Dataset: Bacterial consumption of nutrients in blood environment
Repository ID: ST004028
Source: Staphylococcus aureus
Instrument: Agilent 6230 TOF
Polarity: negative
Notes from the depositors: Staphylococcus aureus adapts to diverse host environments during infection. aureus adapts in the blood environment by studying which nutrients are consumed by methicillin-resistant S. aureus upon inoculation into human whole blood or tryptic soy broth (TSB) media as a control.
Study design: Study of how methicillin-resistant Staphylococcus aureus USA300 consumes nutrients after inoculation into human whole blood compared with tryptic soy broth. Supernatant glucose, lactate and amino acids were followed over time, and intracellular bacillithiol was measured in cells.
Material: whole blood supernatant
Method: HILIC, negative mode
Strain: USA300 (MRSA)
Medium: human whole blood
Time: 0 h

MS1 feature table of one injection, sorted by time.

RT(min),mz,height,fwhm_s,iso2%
11.34,528.855,6.2e3,55,-
11.36,136.988,3.4e4,40,-
11.36,172.947,1.5e4,66,-
11.36,594.841,1.0e4,55,-
11.36,746.789,9.4e3,58,-
11.36,374.906,9.2e3,44,-
11.37,468.895,2.5e4,74,22
11.37,213.941,2.2e4,13,-
11.37,57.976,8.6e3,139,-
11.39,316.946,4.1e4,67,-
11.39,136.862,2.4e4,53,-
11.39,104.953,2.3e4,98,-
11.39,672.852,1.1e4,44,-
11.39,542.829,1.0e4,81,-
11.39,612.816,7.2e3,76,-
11.39,324.891,7.1e3,68,-
11.39,152.995,6.8e3,15,-
11.41,238.931,1.8e4,62,-
11.41,756.813,8.6e3,72,-
11.41,1038.001,8.4e3,23,-
11.41,792.845,6.4e3,14,-
11.42,86.987,3.2e4,71,-
11.42,442.894,8.2e3,54,-
11.42,730.808,7.3e3,55,-
11.42,578.868,7.2e3,31,-
11.44,182.986,1.1e4,22,-
11.44,397.082,1.1e4,7,-
11.44,526.855,9.6e3,58,-
11.44,662.826,8.9e3,54,-
11.44,588.888,7.3e3,26,-
11.46,111.862,1.2e4,17,-
11.46,113.590,6.8e3,7,-
11.47,250.964,1.0e4,30,-
11.49,279.072,1.0e4,14,-
11.51,342.162,1.3e4,8,-
11.51,525.946,7.8e3,12,-
11.52,154.973,3.1e4,12,-
11.52,238.024,2.0e4,16,-
11.52,373.998,1.8e4,13,-
11.52,426.011,1.5e4,13,-
